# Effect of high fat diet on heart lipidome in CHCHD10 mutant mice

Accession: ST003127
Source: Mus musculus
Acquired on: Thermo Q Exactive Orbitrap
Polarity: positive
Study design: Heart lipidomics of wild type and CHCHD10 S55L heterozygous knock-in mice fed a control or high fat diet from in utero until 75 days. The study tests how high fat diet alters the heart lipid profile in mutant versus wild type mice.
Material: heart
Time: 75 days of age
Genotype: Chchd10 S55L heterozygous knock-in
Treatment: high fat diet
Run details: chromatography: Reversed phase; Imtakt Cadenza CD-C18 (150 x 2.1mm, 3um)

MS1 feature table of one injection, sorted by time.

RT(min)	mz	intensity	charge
6.54	339.2887	2.9e5	-
6.54	903.8178	2.5e5	1
6.54	462.2968	2.3e5	-
6.58	502.3259	1.1e6	1
6.58	1109.6608	5.3e5	1
6.58	518.3001	4.6e5	1
6.60	639.2875	4.1e5	1
6.60	1087.6772	3.4e5	1
6.60	1131.6438	2.9e5	1
6.60	661.2711	2.2e5	1
6.62	601.3336	3.9e6	1
6.62	742.4995	2.9e6	1
6.62	623.3156	2.7e6	1
6.62	341.3042	1.0e6	1
6.62	645.2975	9.2e5	1
6.62	741.4777	7.2e5	-
6.62	598.4513	3.4e5	1
6.62	565.3125	3.3e5	1
6.62	755.4936	3.3e5	-
6.62	403.2836	2.9e5	1
6.62	852.5458	2.6e5	-
6.64	735.3964	3.0e6	1
6.64	719.4224	2.4e6	1
6.64	786.5989	5.9e5	1
6.64	810.5987	3.3e5	1
6.64	788.6119	3.3e5	-
6.64	312.3618	2.8e5	1
6.64	758.5674	2.4e5	-
6.66	636.4223	6.4e5	1
6.66	581.2408	6.3e5	-
6.66	424.3623	5.4e5	1
6.66	878.5808	3.1e5	-
6.66	1061.5621	3.0e5	-
6.66	458.3831	2.6e5	-
6.66	664.4735	2.2e5	2
6.68	724.4084	5.8e6	1
6.68	681.3414	2.9e6	-
6.68	700.3124	2.3e6	1
6.68	597.3323	2.3e6	1
6.68	696.3791	1.9e6	-
6.68	710.3927	1.8e6	1
6.68	695.3572	8.8e5	-
6.68	678.3310	5.4e5	1
6.68	792.4096	4.1e5	1
6.68	782.5643	2.3e5	-
6.70	352.3202	3.0e6	1
6.70	526.3132	2.6e6	1
6.70	619.3139	7.2e5	1
6.70	548.2946	6.9e5	1
6.70	374.3021	6.6e5	1
6.70	680.3465	5.9e5	-
6.70	335.2937	5.5e5	1
6.70	658.5085	3.8e5	1
6.70	768.3729	3.6e5	1
6.70	570.2770	2.5e5	-
6.72	397.3781	3.2e5	1
6.72	582.2438	2.2e5	-
6.74	358.3672	3.0e6	1
6.74	506.3600	1.2e6	1
6.74	554.4251	2.5e5	1
6.76	482.3599	5.7e6	1
6.76	425.2654	7.4e5	1
6.76	441.2394	5.7e5	-
6.76	614.4822	4.2e5	1
6.78	623.3481	4.8e6	1
6.78	452.3727	4.6e6	1
6.78	645.3299	1.4e6	1
6.78	504.4040	1.3e6	1
6.78	532.3365	4.6e5	1
6.78	504.3406	3.4e5	1
6.78	506.3233	2.2e5	1
6.80	324.2892	5.6e5	1
6.80	667.3121	3.6e5	1
6.80	380.3365	2.7e5	1
6.80	363.3098	2.4e5	1
6.82	738.5354	2.2e5	1
6.88	536.3708	2.3e5	1
6.90	438.2974	5.6e6	1
6.90	508.3760	1.7e6	1
6.90	650.4386	1.6e6	1
6.90	460.2794	1.2e6	1
6.92	482.2616	5.5e5	1
6.92	513.3187	2.5e5	1
6.94	694.5095	2.2e5	1
6.96	370.3676	5.6e5	1
7.00	649.3636	1.8e6	1
7.00	478.3886	5.6e5	1
7.00	671.3456	5.2e5	1
7.00	393.2969	2.8e5	-
7.02	440.3727	5.1e5	1
7.02	526.4305	5.0e5	1
7.04	468.3075	4.3e5	1
7.04	650.4812	2.2e5	1
7.06	464.3128	3.2e6	1
7.06	486.2948	8.1e5	1
7.06	508.2768	3.4e5	1
7.08	420.3313	6.1e5	-
7.08	466.3884	2.2e5	1
7.10	311.2574	2.8e5	1
7.10	280.2631	2.4e5	-
7.17	546.3524	1.6e6	1
7.17	638.4019	6.1e5	1
7.17	562.3264	3.2e5	1
7.21	359.2722	2.4e5	-
7.23	511.3175	5.9e5	1
7.23	489.3352	3.3e5	1
7.25	270.3152	6.4e5	1
7.25	550.3865	5.3e5	1
7.25	563.2650	2.7e5	1
7.25	751.5352	2.5e5	2
7.29	916.6561	3.6e5	1
7.31	472.3993	3.2e6	1
7.31	326.3778	4.9e5	1
7.31	438.3781	4.1e5	-
7.31	587.3483	2.5e5	1
7.39	498.4144	1.9e6	1
7.39	872.6289	1.1e6	1
7.39	802.5880	2.4e5	-
7.39	385.2875	2.2e5	-
7.39	628.4975	2.2e5	-
7.41	515.3518	4.6e5	-
7.43	554.1757	9.9e5	1
7.43	371.1004	6.6e5	-
7.43	786.5984	4.2e5	-
7.43	355.0691	3.7e5	-
7.43	780.5565	3.4e5	1
7.43	372.1001	3.0e5	-
7.45	622.4071	1.6e6	1
7.45	608.3917	7.9e5	-
7.45	623.2888	4.8e5	-
7.45	552.3289	4.6e5	2
7.45	582.4217	4.6e5	-
7.45	648.4226	4.0e5	-
7.45	680.4773	3.5e5	-
7.47	506.3594	1.7e6	1
7.47	1070.2153	1.1e6	-
7.47	543.3418	1.0e6	2
7.47	687.2784	6.9e5	-
7.47	561.8156	5.7e5	-
7.47	504.3056	4.9e5	-
7.47	630.3104	4.7e5	-
7.47	625.3123	2.5e5	-
7.47	812.5083	2.3e5	-
7.49	808.0325	2.1e6	2
7.49	1085.6880	2.0e6	1
7.49	631.3293	1.7e6	1
7.49	614.3397	1.7e6	1
7.49	482.3239	1.6e6	1
7.49	1154.6918	1.3e6	1
7.49	666.3092	1.1e6	-
7.49	608.3237	1.0e6	-
7.49	626.2951	5.5e5	-
7.49	1112.7045	5.0e5	-
7.49	487.2781	4.4e5	-
7.51	828.6025	2.3e6	1
7.51	850.5219	5.8e5	-
7.51	647.3023	4.4e5	-
7.51	551.3301	3.8e5	-
7.51	427.3891	3.6e5	-
7.51	655.4386	3.5e5	-
7.51	341.3041	3.4e5	-
7.51	733.4368	3.2e5	-
7.53	374.3620	1.0e6	1
7.53	679.4756	8.8e5	-
7.53	682.3282	3.0e5	-
7.55	550.3856	3.5e6	1
7.55	572.3670	4.9e5	-
7.55	637.3393	3.2e5	-
7.55	644.3261	3.0e5	1
7.55	524.2715	2.4e5	-
7.56	678.4699	3.9e5	-
7.56	604.3092	3.7e5	-
7.56	781.0578	2.3e5	2
7.58	809.5770	3.4e5	2
7.58	584.4735	2.7e5	1
7.58	667.3145	2.2e5	-
7.60	623.3488	2.9e5	-
7.62	784.5768	3.8e6	1
7.62	714.5351	5.9e5	1
7.64	506.4200	3.5e5	1
7.66	300.2893	6.4e5	1
7.68	694.4643	6.4e5	1
7.68	442.3885	5.9e5	1
7.68	563.3490	2.2e5	1
7.70	540.4459	2.7e5	1
7.74	314.3413	5.2e6	1
7.74	468.4043	3.5e5	1
7.76	562.3264	1.8e6	1
7.76	670.5099	6.7e5	1
7.76	650.4385	5.0e5	1
7.76	611.2654	4.0e5	-
7.76	940.1953	2.8e5	1
7.76	646.2466	2.4e5	1
7.78	963.6398	2.9e6	1
7.78	526.2875	2.8e6	1
7.78	985.6217	1.9e6	1
7.78	520.2802	1.8e6	1
7.78	464.3132	1.4e6	1
7.78	341.3046	1.1e6	1
7.78	354.3362	1.1e6	1
